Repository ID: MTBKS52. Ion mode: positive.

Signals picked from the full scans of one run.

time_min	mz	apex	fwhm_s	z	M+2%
17.32	746.762	4.6e1	6	-	-
17.33	601.551	8.8e1	4	-	-
17.33	559.502	6.4e1	6	-	-
17.33	399.304	8.5e1	3	-	-
17.33	505.450	3.7e1	6	-	-
17.34	487.373	8.9e1	4	-	-
17.34	572.523	8.2e1	4	-	-
17.34	494.468	8.1e1	5	-	-
17.34	741.864	5.5e1	4	-	-
17.34	129.995	4.7e1	4	-	-
17.35	654.611	9.2e1	4	-	-
17.35	703.668	6.9e1	3	-	-
17.35	492.447	6.0e1	6	-	-
17.35	683.626	5.3e1	5	-	-
17.35	570.490	4.4e1	4	-	-
17.35	557.469	4.2e1	5	-	-
17.35	472.479	2.1e1	3	-	-
17.37	663.669	8.1e1	3	-	-
17.38	535.496	8.4e1	7	-	-
17.38	675.634	7.4e1	3	-	-
17.38	355.273	5.8e1	4	-	-
17.39	838.849	9.3e1	3	-	-
17.39	563.529	9.9e1	12	-	-
17.39	144.986	8.8e1	11	-	-
17.39	671.591	5.8e1	4	-	-
17.39	521.479	5.2e1	4	-	-
17.40	615.550	9.4e1	4	-	-
17.40	496.487	8.6e1	8	-	-
17.40	629.568	7.9e1	5	-	-
17.40	669.638	6.0e1	5	-	-
17.41	573.508	7.3e1	3	-	-
17.41	146.984	3.5e1	5	-	-
17.42	718.726	9.8e1	6	-	-
17.42	532.483	9.7e1	9	-	-
17.42	506.472	7.6e1	5	-	-
17.42	655.584	6.9e1	6	-	-
17.42	763.620	2.5e1	2	-	-
17.44	673.885	5.6e1	8	-	-
17.44	516.438	3.1e1	4	-	-
17.44	702.650	9.9e1	3	-	-
17.44	514.552	3.7e1	4	-	-
17.44	517.407	3.3e1	3	-	-
17.45	482.475	6.4e1	5	-	-
17.46	597.604	9.5e1	6	-	-
17.46	601.551	8.3e1	4	-	-
17.46	708.726	6.6e1	4	-	-
17.47	710.675	7.3e1	4	-	-
17.47	786.754	3.1e1	4	-	-
17.47	1246.736	2.3e1	4	-	-
17.48	974.809	7.5e1	6	-	-
17.48	684.651	7.3e1	4	-	-
17.49	687.624	6.1e1	3	-	-
17.50	494.466	6.8e1	9	-	-
17.50	693.682	7.6e1	4	-	-
17.50	726.673	5.6e1	8	-	-
17.50	735.736	4.1e1	6	-	-
17.51	557.449	5.7e1	6	-	-
17.51	521.489	5.1e1	3	-	-
17.51	756.714	3.7e1	4	-	-
17.53	712.690	6.3e1	4	-	-
17.53	129.992	5.2e1	11	-	-
17.54	589.537	9.3e1	10	-	-
17.54	506.465	6.8e1	5	-	-
17.55	728.695	6.0e1	4	-	-
17.55	490.442	4.3e1	5	-	-
17.55	425.362	2.9e1	5	-	-
17.55	546.499	8.6e1	2	-	-
17.55	653.542	3.0e1	5	-	-
17.56	509.479	5.6e1	6	-	-
17.56	480.455	4.5e1	4	-	-
17.57	714.674	7.8e1	3	1	-
17.57	754.724	4.3e1	4	-	-
17.58	144.987	8.6e1	12	-	-
17.59	469.928	8.9e1	9	-	-
17.59	698.659	7.4e1	4	-	-
17.59	102.091	3.2e1	4	-	-
17.61	643.581	7.0e1	3	-	-
17.61	681.600	5.0e1	4	-	-
17.61	508.474	6.3e1	3	-	-
17.63	615.564	8.6e1	4	-	-
17.63	559.489	5.1e1	5	-	-
17.64	600.546	8.4e1	7	-	-
17.65	741.880	9.0e1	3	-	-
17.65	639.631	7.2e1	4	-	-
17.65	728.710	6.2e1	2	-	-
17.65	569.570	5.8e1	4	-	-
17.66	643.600	5.8e1	3	-	-
17.66	684.631	5.8e1	3	-	-
17.66	1074.747	5.1e1	5	-	-
17.66	1081.790	4.3e1	6	-	-
17.66	510.501	7.0e1	6	-	-
17.66	771.854	6.2e1	5	-	-
17.66	146.988	3.5e1	5	-	-
17.67	673.891	7.7e1	11	-	-
17.67	1013.915	3.6e1	4	-	-
17.68	612.600	9.9e1	4	-	-
17.68	1076.774	5.7e1	6	-	-
17.69	496.481	7.0e1	8	-	-
17.71	265.965	9.3e1	6	-	-
17.72	579.564	9.6e1	5	-	-
17.72	1586.658	6.2e1	5	-	-
17.72	702.668	5.8e1	6	-	-
17.72	492.441	4.2e1	5	-	-
17.73	877.834	8.6e1	5	-	-
17.73	605.885	7.0e1	5	-	-
17.74	649.636	8.7e1	4	-	-
17.74	945.840	7.5e1	10	-	-
17.74	572.514	7.4e1	6	-	-
17.74	1315.758	4.1e1	5	-	-
17.75	686.662	9.5e1	6	-	-
17.75	804.817	3.2e1	4	-	-
17.76	546.500	7.8e1	4	-	-
17.76	654.663	5.3e1	6	-	-
17.77	677.636	8.6e1	3	-	-
17.77	586.543	8.6e1	4	-	-
17.77	656.619	9.0e1	3	-	-
17.78	643.602	7.1e1	3	-	-
17.78	507.456	4.3e1	5	-	-
17.82	103.508	9.4e1	2	-	-
17.83	126.971	6.2e1	4	-	-
17.83	296.873	5.0e1	6	-	-
17.85	169.976	5.9e1	4	-	-
17.87	110.523	8.8e1	8	-	-
17.88	328.901	9.3e1	5	-	-
17.88	136.468	2.3e1	7	-	-
17.88	148.469	2.0e1	3	-	-
17.91	171.997	8.4e1	7	-	-
17.92	159.970	9.3e1	6	-	-
17.92	231.917	2.0e1	5	-	-
17.93	246.916	2.3e1	6	-	-
17.94	313.865	2.1e1	6	-	-
17.95	269.904	5.9e1	6	-	-
17.95	173.953	4.8e1	5	-	-
17.95	156.969	4.5e1	5	-	-
17.97	236.951	9.5e1	8	-	-
17.97	223.913	5.4e1	6	-	-
17.97	344.842	2.5e1	5	-	-
17.97	380.851	1.5e1	3	-	-
17.98	583.716	3.7e1	4	-	-
17.98	146.979	3.2e1	4	-	-
17.99	114.968	4.8e1	5	-	-
17.99	503.755	5.2e1	4	-	-
17.99	475.756	1.7e1	5	-	-
18.00	305.874	4.3e1	4	-	-
18.00	153.003	2.0e1	6	-	-
18.01	165.452	8.2e1	5	-	-
18.02	224.414	1.3e1	4	-	-
18.02	553.715	1.2e1	5	-	-
18.03	114.973	5.1e1	4	-	-
18.05	287.891	8.2e1	12	-	-
18.05	159.970	6.7e1	8	-	-
18.05	128.951	5.0e1	6	-	-
18.05	166.442	1.3e1	4	-	-
18.05	337.859	2.2e1	5	-	-
18.06	174.452	2.1e1	3	-	-
18.07	258.889	7.6e1	7	-	-
18.07	140.952	1.9e1	5	-	-
18.08	144.988	3.3e1	4	-	-
18.08	155.990	2.1e1	3	-	-
18.08	684.630	1.0e1	5	-	-
18.09	139.969	6.8e1	5	-	-
18.09	295.877	1.7e1	3	-	-
18.09	472.761	1.2e1	5	-	-
18.10	236.948	5.0e1	9	-	-
18.10	112.020	4.5e1	9	-	-
18.10	165.952	9.1e0	4	-	-
18.10	338.849	7.1e1	8	-	-
18.10	386.833	5.0e1	6	-	-
18.10	126.969	2.0e1	4	-	-
18.10	117.927	1.4e1	5	-	-
18.11	115.970	1.8e1	6	-	-
18.13	143.960	4.8e1	7	-	-
18.13	304.891	2.6e1	4	-	-
18.13	125.970	1.1e1	5	-	-
18.14	235.940	1.9e1	5	-	-
18.15	217.911	1.8e1	5	-	-
18.16	350.867	2.0e1	4	-	-
18.16	210.923	4.6e1	11	-	-
18.16	411.823	1.1e1	4	-	-
18.18	114.967	3.9e1	5	-	-
18.18	139.029	1.5e1	5	-	-
18.20	142.968	6.8e1	10	-	-
18.20	165.946	8.1e0	3	-	-
18.21	174.960	8.1e0	5	-	-
18.21	100.013	5.1e0	3	-	-
18.21	100.516	1.3e1	4	-	-
18.22	186.964	9.5e1	2	-	-
18.22	165.455	4.9e1	4	-	-
18.22	153.955	1.7e1	7	-	-
18.26	187.954	1.1e1	3	-	-
18.26	402.842	5.1e0	4	-	-
18.27	156.973	2.3e1	6	-	-
18.28	159.968	5.0e1	6	-	-
18.28	140.962	1.1e1	4	-	-
18.29	143.966	5.7e1	4	-	-
18.29	306.871	8.8e0	3	-	-
18.29	211.925	6.1e0	5	-	-
18.31	410.784	1.3e1	5	-	-
18.32	128.954	2.9e1	4	-	-
18.32	404.831	1.1e1	3	-	-
18.33	180.981	8.6e0	4	-	-
18.33	426.819	6.1e0	4	-	-
18.34	310.844	3.7e1	3	-	-
18.34	145.950	2.6e1	3	-	-
18.34	337.837	5.9e0	5	-	-
18.35	130.008	1.2e1	2	-	-
18.35	147.954	8.1e0	4	-	-
18.36	256.880	7.8e0	3	-	-
18.37	139.969	6.1e1	3	-	-
18.37	111.025	4.2e1	10	-	-
18.38	234.946	6.6e1	3	-	-
18.39	185.004	1.6e1	3	-	-
18.40	259.913	7.6e0	5	-	-
18.40	100.503	5.4e0	6	-	-
18.41	102.017	9.1e0	6	-	-
18.41	115.985	6.1e0	4	-	-
18.41	482.760	3.0e0	4	-	-
18.42	186.962	8.2e1	15	-	-
18.43	154.989	3.6e1	4	-	-
18.43	149.956	2.5e1	5	-	-
18.43	114.970	1.6e1	4	-	-
18.43	210.930	2.5e1	16	-	-
18.43	165.456	2.0e1	4	-	-
18.43	112.963	1.1e1	3	-	-
18.43	265.878	4.1e0	6	-	-
18.44	101.040	9.3e0	4	-	-
18.45	185.982	1.1e1	4	-	-
18.45	163.937	8.4e0	4	-	-
18.46	154.979	4.1e1	6	-	-
18.47	142.967	5.6e1	6	-	-
18.47	129.036	9.1e0	4	-	-
18.48	111.028	3.3e1	8	-	-
18.48	149.955	1.7e1	5	-	-
18.48	211.936	8.1e0	6	-	-
18.49	139.969	4.4e1	2	-	-
18.49	140.967	2.0e1	4	-	-
18.50	258.892	3.9e1	4	-	-
18.50	171.997	9.1e0	3	-	-
18.51	114.975	1.6e1	6	-	-
18.52	111.974	1.4e1	8	-	-
18.53	143.073	2.6e0	4	-	-
18.54	141.002	1.3e1	8	-	-
18.54	303.879	1.1e1	6	-	-
18.55	156.968	1.9e1	7	-	-
18.55	151.953	9.1e0	3	-	-
18.55	273.867	5.1e0	4	-	-
18.55	355.828	5.1e0	4	-	-
18.56	146.938	1.7e1	7	-	-
18.56	126.978	1.0e1	3	-	-
18.56	115.957	6.1e0	4	-	-
18.57	129.037	9.3e0	5	-	-
18.57	201.002	8.1e0	8	-	-
18.58	154.957	1.2e1	4	-	-
18.58	191.949	5.1e0	3	-	-
18.59	135.944	2.4e1	3	-	-
18.59	130.967	7.9e1	2	-	-
18.59	143.958	4.0e1	7	-	-
18.60	260.864	6.1e0	5	-	-
18.61	234.943	3.4e1	6	-	-
18.62	142.968	4.9e1	5	-	-
18.62	241.883	9.1e0	4	-	-
18.62	413.795	6.1e0	3	-	-
18.62	153.965	4.7e0	4	-	-
18.63	139.022	1.8e1	6	-	-
18.65	236.952	1.6e1	4	-	-
18.65	118.945	5.6e1	5	-	-
18.65	125.964	4.7e0	4	-	-
18.66	186.962	6.3e1	4	-	-
18.66	414.771	8.5e0	3	-	-
18.67	159.969	2.4e1	4	-	-
18.67	145.927	2.2e1	3	-	-
18.67	391.789	3.0e0	4	-	-
18.69	130.969	7.9e1	6	-	-
18.69	371.813	2.0e0	3	-	-
18.70	136.956	5.1e0	5	-	-
18.70	101.052	7.1e0	4	-	-
18.70	183.993	7.1e0	4	-	-
18.71	114.962	9.1e0	5	-	-
18.72	163.940	1.6e1	4	-	-
18.72	101.973	6.6e0	4	-	-
18.73	112.033	2.0e0	4	-	-
18.74	142.969	4.1e1	4	-	-
18.74	338.849	2.6e1	8	-	-
18.74	151.944	4.1e0	4	-	-
18.75	139.971	4.4e1	5	-	-
18.75	149.956	1.3e1	4	-	-
18.75	342.860	5.1e0	6	-	-
18.75	107.073	3.0e0	5	-	-
18.76	135.947	3.4e1	4	-	-
18.76	156.960	1.3e1	6	-	-
18.76	111.035	2.0e1	6	-	-
18.77	652.710	3.0e0	4	-	-
18.78	157.996	1.0e1	4	-	-
18.78	179.064	5.1e0	6	-	-
18.78	277.907	3.0e0	5	-	-
18.79	143.965	4.1e1	8	-	-
18.79	154.985	9.1e0	4	-	-
18.79	340.856	7.1e0	5	-	-
18.79	200.981	5.7e0	7	-	-
18.79	171.155	5.1e0	4	-	-
18.80	110.022	3.0e0	4	-	-
18.81	105.962	3.0e0	5	-	-
18.81	183.946	2.7e0	4	-	-
18.82	126.978	5.1e0	7	-	-
18.82	175.040	2.0e0	4	-	-
18.83	100.932	1.2e1	3	-	-
18.83	339.878	6.5e0	5	-	-
18.83	138.982	2.1e0	5	-	-
18.84	142.963	3.2e1	4	-	-
18.84	117.937	2.6e1	4	-	-
18.84	242.888	4.1e0	3	-	-
18.85	147.939	3.0e0	4	-	-
18.86	130.971	5.8e1	6	-	-
18.87	139.967	3.2e1	5	-	-
18.87	114.972	1.3e1	7	-	-
18.87	119.050	6.1e0	5	-	-
18.87	112.957	5.1e0	5	-	-
18.87	245.864	2.0e0	5	-	-
18.88	111.023	1.1e1	5	-	-
18.90	118.944	6.3e1	4	-	-
18.90	135.947	4.3e1	5	-	-
18.90	129.040	7.1e0	7	-	-
18.91	241.883	9.1e0	5	-	-
18.92	338.843	2.2e1	5	-	-
18.92	107.957	1.8e1	4	-	-
18.92	139.028	1.3e1	5	-	-
18.92	140.990	1.2e1	5	-	-
18.92	111.980	4.1e0	5	-	-
18.93	294.887	3.0e0	5	-	-
18.94	155.009	8.1e0	7	-	-
18.94	119.018	2.0e0	4	-	-
18.95	113.969	4.3e1	6	-	-
18.95	146.939	2.8e1	7	-	-
18.96	234.939	1.2e1	4	-	-
18.96	313.094	4.1e0	5	-	-
18.97	111.032	1.3e1	3	-	-
18.98	126.962	6.1e0	6	-	-
18.98	102.099	5.1e0	3	-	-
18.98	355.847	4.1e0	4	-	-
18.98	143.958	3.4e1	6	-	-
18.98	201.971	2.0e0	5	-	-
18.99	107.955	2.0e1	6	-	-
18.99	263.879	1.2e1	5	-	-
18.99	303.911	6.1e0	3	-	-
19.00	103.956	3.0e0	5	-	-
19.00	133.941	3.0e0	4	-	-
19.01	100.935	8.1e0	4	-	-
19.02	143.963	4.8e1	5	-	-
19.02	117.939	3.1e1	5	-	-
19.02	102.013	5.1e0	4	-	-
19.03	149.957	2.2e1	6	-	-
19.04	111.022	1.6e1	3	-	-
19.04	258.898	1.3e1	4	-	-
19.04	144.933	3.0e0	4	-	-
19.04	416.757	3.0e0	5	-	-
19.05	130.969	6.2e1	8	-	-
19.07	101.058	6.1e0	5	-	-
19.08	118.946	6.0e1	8	-	-
19.08	106.995	8.4e0	4	-	-
19.08	115.968	4.1e0	3	-	-
19.08	102.034	3.6e0	5	-	-
19.09	135.948	6.1e1	6	-	-
19.09	142.964	3.4e1	10	-	-
19.09	149.951	1.4e1	4	-	-
19.09	193.923	2.8e1	11	-	-
19.09	141.861	2.4e0	3	-	-
19.10	186.956	3.9e1	6	-	-
19.10	1074.457	2.0e0	3	-	-
19.11	116.943	5.1e0	6	-	-
19.12	213.933	4.8e0	5	-	-
19.13	185.988	6.1e0	4	-	-
19.13	101.978	3.0e0	4	-	-
19.14	138.966	5.1e0	3	-	-
19.14	165.448	4.1e0	4	-	-
19.15	143.964	4.3e1	6	-	-
19.17	261.870	8.1e0	5	-	-
19.17	130.008	5.4e0	3	-	-
19.17	147.957	5.1e0	4	-	-
19.18	133.962	5.1e0	5	-	-
19.18	290.888	4.1e0	3	-	-
19.19	128.957	2.6e1	6	-	-
19.20	119.057	7.1e0	4	-	-
19.20	161.982	3.0e0	3	-	-
19.20	101.105	2.0e0	3	-	-
19.21	457.737	3.0e0	5	-	-
19.22	130.968	6.0e1	5	-	-
19.22	142.957	2.2e1	4	-	-
19.22	153.951	6.6e0	4	-	-
19.22	576.637	2.0e0	6	-	-
19.23	163.946	2.7e1	4	-	-
19.25	113.968	3.1e1	7	-	-
19.25	116.945	4.1e0	4	-	-
19.25	114.971	1.0e1	3	-	-
19.25	505.737	2.0e0	5	-	-
19.26	151.957	5.1e0	4	-	-
19.26	101.964	4.1e0	6	-	-
19.27	135.945	3.7e1	3	-	-
19.27	144.971	9.1e0	5	-	-
19.27	186.008	6.3e0	2	-	-
19.29	135.949	4.3e1	6	-	-
